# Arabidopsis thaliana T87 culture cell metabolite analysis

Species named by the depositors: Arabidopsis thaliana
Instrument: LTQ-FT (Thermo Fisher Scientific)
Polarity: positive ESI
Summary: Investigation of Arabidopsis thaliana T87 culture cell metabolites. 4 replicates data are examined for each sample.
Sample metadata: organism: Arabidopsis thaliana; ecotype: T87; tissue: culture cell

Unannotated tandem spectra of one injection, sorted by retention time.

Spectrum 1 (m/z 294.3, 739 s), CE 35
#m/z (Th),height
173.1,2
249.0,100
250.0,11

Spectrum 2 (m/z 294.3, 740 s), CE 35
#m/z (Th),height
173.0,2
249.0,100
250.1,11

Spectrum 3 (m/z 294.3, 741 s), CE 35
#m/z (Th),height
172.9,2
249.0,100
250.1,9

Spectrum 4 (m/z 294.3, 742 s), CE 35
#m/z (Th),height
173.1,3
249.0,100
250.2,10

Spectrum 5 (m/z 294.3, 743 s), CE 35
#m/z (Th),height
132.2,1
173.1,2
249.0,100
250.2,9

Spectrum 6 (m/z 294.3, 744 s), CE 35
#m/z (Th),height
173.0,2
249.1,100
250.0,10

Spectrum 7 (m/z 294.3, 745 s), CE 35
#m/z (Th),height
173.0,3
249.0,100
250.1,10

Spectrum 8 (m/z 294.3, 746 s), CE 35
#m/z (Th),height
132.1,1
173.0,2
249.0,100
250.2,9

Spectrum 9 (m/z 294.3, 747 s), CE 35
#m/z (Th),height
132.1,1
172.9,2
249.1,100
250.0,9

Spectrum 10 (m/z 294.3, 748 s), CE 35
#m/z (Th),height
132.1,1
173.0,3
249.0,100
250.0,10

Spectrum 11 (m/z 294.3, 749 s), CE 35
#m/z (Th),height
173.1,3
249.1,100
250.1,7

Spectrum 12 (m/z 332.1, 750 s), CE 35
#m/z (Th),height
124.2,2
134.1,1
152.0,50
153.1,4
170.1,33
171.1,2
314.1,100
315.1,17

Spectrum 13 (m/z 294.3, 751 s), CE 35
#m/z (Th),height
173.0,2
249.1,100
250.2,10

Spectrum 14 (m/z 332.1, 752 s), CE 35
#m/z (Th),height
124.1,2
134.0,2
152.0,45
153.0,4
170.1,28
171.1,3
290.0,1
291.0,1
314.2,100
315.2,14

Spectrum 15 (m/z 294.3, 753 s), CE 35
#m/z (Th),height
173.1,2
249.1,100
250.2,9

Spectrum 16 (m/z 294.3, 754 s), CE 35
#m/z (Th),height
173.0,3
249.0,100
250.1,9

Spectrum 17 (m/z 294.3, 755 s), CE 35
#m/z (Th),height
173.1,2
249.0,100
250.0,10

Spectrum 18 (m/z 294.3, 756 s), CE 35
#m/z (Th),height
173.0,3
249.0,100
250.0,10

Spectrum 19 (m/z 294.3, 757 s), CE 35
#m/z (Th),height
173.2,3
249.1,100
250.2,10

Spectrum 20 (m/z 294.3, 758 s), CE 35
#m/z (Th),height
173.0,2
249.0,100
250.0,9

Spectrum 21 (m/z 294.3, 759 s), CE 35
#m/z (Th),height
173.1,2
249.0,100
250.1,11

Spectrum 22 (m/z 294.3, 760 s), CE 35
#m/z (Th),height
173.2,2
249.1,100
250.1,8

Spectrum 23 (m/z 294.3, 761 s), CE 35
#m/z (Th),height
173.1,3
249.0,100
250.0,10

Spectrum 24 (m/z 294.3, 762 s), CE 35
#m/z (Th),height
173.1,3
249.0,100
250.0,10

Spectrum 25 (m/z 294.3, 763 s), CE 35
#m/z (Th),height
173.0,3
249.0,100
250.2,8

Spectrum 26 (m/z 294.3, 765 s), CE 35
#m/z (Th),height
173.1,2
249.0,100
250.2,9

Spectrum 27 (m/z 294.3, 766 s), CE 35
#m/z (Th),height
173.1,2
249.0,100
250.1,9

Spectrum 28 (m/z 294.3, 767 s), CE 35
#m/z (Th),height
173.1,2
249.0,100
250.1,11

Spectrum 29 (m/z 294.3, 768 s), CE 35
#m/z (Th),height
173.1,3
249.1,100
250.2,9

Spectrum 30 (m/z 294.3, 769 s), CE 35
#m/z (Th),height
132.1,1
173.0,2
249.0,100
250.1,9

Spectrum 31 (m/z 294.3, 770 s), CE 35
#m/z (Th),height
132.1,2
173.1,3
249.0,100
250.1,8

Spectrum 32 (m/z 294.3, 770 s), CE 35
#m/z (Th),height
132.0,2
173.1,2
249.0,100
250.1,10

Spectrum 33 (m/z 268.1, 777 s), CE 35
#m/z (Th),height
136.1,100
137.1,8
250.0,3

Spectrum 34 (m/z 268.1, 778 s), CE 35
#m/z (Th),height
136.0,100
137.0,8
250.0,2

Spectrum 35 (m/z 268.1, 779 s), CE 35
#m/z (Th),height
136.0,100
137.1,7
250.1,1

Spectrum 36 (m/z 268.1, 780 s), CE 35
#m/z (Th),height
136.1,100
137.1,7

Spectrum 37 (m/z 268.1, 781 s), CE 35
#m/z (Th),height
136.0,100
137.1,9
250.1,1

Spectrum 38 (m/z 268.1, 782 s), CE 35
#m/z (Th),height
136.1,100
137.1,6

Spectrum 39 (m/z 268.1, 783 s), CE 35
#m/z (Th),height
136.1,100
137.1,7

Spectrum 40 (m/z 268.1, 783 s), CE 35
#m/z (Th),height
136.0,100
137.0,7

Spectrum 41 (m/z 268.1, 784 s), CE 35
#m/z (Th),height
136.0,100
137.0,8

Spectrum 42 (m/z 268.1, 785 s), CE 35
#m/z (Th),height
136.0,100
137.1,7

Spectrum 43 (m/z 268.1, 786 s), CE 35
#m/z (Th),height
136.1,100
137.1,6
250.1,2

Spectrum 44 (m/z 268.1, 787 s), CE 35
#m/z (Th),height
136.0,100
137.0,7
250.1,3

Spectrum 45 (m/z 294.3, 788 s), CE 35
#m/z (Th),height
173.2,2
249.0,100
250.1,10

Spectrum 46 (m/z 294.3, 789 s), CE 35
#m/z (Th),height
173.1,3
249.1,100
250.0,9

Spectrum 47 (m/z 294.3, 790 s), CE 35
#m/z (Th),height
173.1,3
249.1,100
250.1,11

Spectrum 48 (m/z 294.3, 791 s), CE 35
#m/z (Th),height
173.0,3
249.1,100
250.2,8

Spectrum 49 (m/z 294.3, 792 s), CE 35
#m/z (Th),height
173.0,3
249.0,100
250.0,11

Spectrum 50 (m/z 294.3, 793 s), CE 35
#m/z (Th),height
132.1,1
173.0,3
249.1,100
250.1,9

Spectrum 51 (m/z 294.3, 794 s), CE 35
#m/z (Th),height
173.1,3
249.0,100
250.1,10

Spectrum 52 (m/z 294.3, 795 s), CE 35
#m/z (Th),height
173.2,2
249.1,100
250.1,11

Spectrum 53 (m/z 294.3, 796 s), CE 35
#m/z (Th),height
173.1,2
249.1,100
250.1,11

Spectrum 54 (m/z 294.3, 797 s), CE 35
#m/z (Th),height
173.1,2
249.1,100
250.2,9

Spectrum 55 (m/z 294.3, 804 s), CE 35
#m/z (Th),height
173.1,2
249.1,100
250.0,10

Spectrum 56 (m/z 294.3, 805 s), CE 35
#m/z (Th),height
173.0,2
249.1,100
250.1,11

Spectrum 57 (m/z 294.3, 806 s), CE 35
#m/z (Th),height
173.1,2
249.1,100
250.0,9

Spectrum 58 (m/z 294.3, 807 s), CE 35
#m/z (Th),height
173.1,2
249.1,100
250.1,9

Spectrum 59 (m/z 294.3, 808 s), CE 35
#m/z (Th),height
173.0,3
249.0,100
250.1,10

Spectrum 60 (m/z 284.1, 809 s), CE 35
#m/z (Th),height
152.1,100
153.1,5

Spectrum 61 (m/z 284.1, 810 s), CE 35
#m/z (Th),height
152.1,100
153.1,4

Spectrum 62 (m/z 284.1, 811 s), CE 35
#m/z (Th),height
152.1,100
153.0,6

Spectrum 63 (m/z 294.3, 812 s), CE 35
#m/z (Th),height
173.1,2
249.1,100
250.1,9

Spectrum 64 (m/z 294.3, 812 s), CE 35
#m/z (Th),height
173.0,2
249.0,100
250.1,8

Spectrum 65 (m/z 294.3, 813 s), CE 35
#m/z (Th),height
173.1,2
249.1,100
250.1,10

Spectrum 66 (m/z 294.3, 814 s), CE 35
#m/z (Th),height
173.1,3
249.1,100
250.2,11

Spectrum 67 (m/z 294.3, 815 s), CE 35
#m/z (Th),height
173.1,3
249.1,100
250.1,8

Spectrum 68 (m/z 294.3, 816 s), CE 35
#m/z (Th),height
173.1,2
249.1,100
250.1,8

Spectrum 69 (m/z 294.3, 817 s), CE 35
#m/z (Th),height
173.1,2
249.0,100
250.0,9

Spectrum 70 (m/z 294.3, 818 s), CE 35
#m/z (Th),height
173.1,2
249.0,100
250.1,11

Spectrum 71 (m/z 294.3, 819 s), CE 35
#m/z (Th),height
173.0,3
249.0,100
250.0,12

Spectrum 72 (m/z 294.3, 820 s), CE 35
#m/z (Th),height
173.1,2
249.1,100
250.0,10

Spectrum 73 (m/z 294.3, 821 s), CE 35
#m/z (Th),height
173.1,2
249.1,100
250.2,10

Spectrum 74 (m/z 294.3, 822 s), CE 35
#m/z (Th),height
173.0,3
249.0,100
250.1,11

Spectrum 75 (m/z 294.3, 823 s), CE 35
#m/z (Th),height
173.1,2
249.0,100
250.2,9

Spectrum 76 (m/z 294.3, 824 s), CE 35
#m/z (Th),height
173.1,3
249.1,100
250.1,9

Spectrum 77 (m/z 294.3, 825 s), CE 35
#m/z (Th),height
173.0,3
249.1,100
250.2,9

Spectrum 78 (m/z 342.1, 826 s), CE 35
#m/z (Th),height
180.1,100
181.1,3

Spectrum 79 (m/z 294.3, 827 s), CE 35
#m/z (Th),height
173.0,2
249.0,100
250.2,9

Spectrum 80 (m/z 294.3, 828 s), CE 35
#m/z (Th),height
173.1,2
249.0,100
250.1,8

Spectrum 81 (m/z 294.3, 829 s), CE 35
#m/z (Th),height
173.1,2
249.1,100
250.2,9

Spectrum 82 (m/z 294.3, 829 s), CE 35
#m/z (Th),height
173.1,2
249.0,100
250.1,9

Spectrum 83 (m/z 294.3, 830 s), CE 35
#m/z (Th),height
173.0,2
249.0,100
250.1,11

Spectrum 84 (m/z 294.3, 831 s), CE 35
#m/z (Th),height
173.1,2
249.1,100
250.1,10

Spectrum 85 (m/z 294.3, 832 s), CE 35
#m/z (Th),height
173.0,3
249.1,100
250.1,9

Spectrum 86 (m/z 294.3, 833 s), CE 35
#m/z (Th),height
173.2,2
249.0,100
250.1,9

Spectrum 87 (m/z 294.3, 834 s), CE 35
#m/z (Th),height
173.1,2
249.1,100
250.1,10

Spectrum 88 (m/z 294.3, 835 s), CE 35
#m/z (Th),height
173.2,2
249.1,100
250.1,10

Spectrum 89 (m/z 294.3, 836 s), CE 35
#m/z (Th),height
173.0,3
249.1,100
250.1,10

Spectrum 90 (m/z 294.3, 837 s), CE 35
#m/z (Th),height
173.0,2
249.1,100
250.1,10

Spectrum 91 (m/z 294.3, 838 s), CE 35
#m/z (Th),height
173.2,2
249.0,100
250.1,10

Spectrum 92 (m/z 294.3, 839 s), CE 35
#m/z (Th),height
173.0,3
249.0,100
250.0,10

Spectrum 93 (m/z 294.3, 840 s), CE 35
#m/z (Th),height
173.1,2
249.0,100
250.2,10

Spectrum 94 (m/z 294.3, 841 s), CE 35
#m/z (Th),height
173.2,2
249.0,100
250.0,11

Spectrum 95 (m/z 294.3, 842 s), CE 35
#m/z (Th),height
172.9,2
249.0,100
250.0,10

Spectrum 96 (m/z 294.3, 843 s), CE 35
#m/z (Th),height
173.1,2
249.1,100
250.1,9

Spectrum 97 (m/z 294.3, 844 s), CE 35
#m/z (Th),height
173.2,2
249.1,100
250.2,8

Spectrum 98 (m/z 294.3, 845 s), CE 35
#m/z (Th),height
173.0,2
249.0,100
250.0,9

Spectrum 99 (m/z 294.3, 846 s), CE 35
#m/z (Th),height
173.0,1
249.0,100
250.1,10

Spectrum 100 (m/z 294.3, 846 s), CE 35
#m/z (Th),height
173.0,2
249.0,100
250.0,10
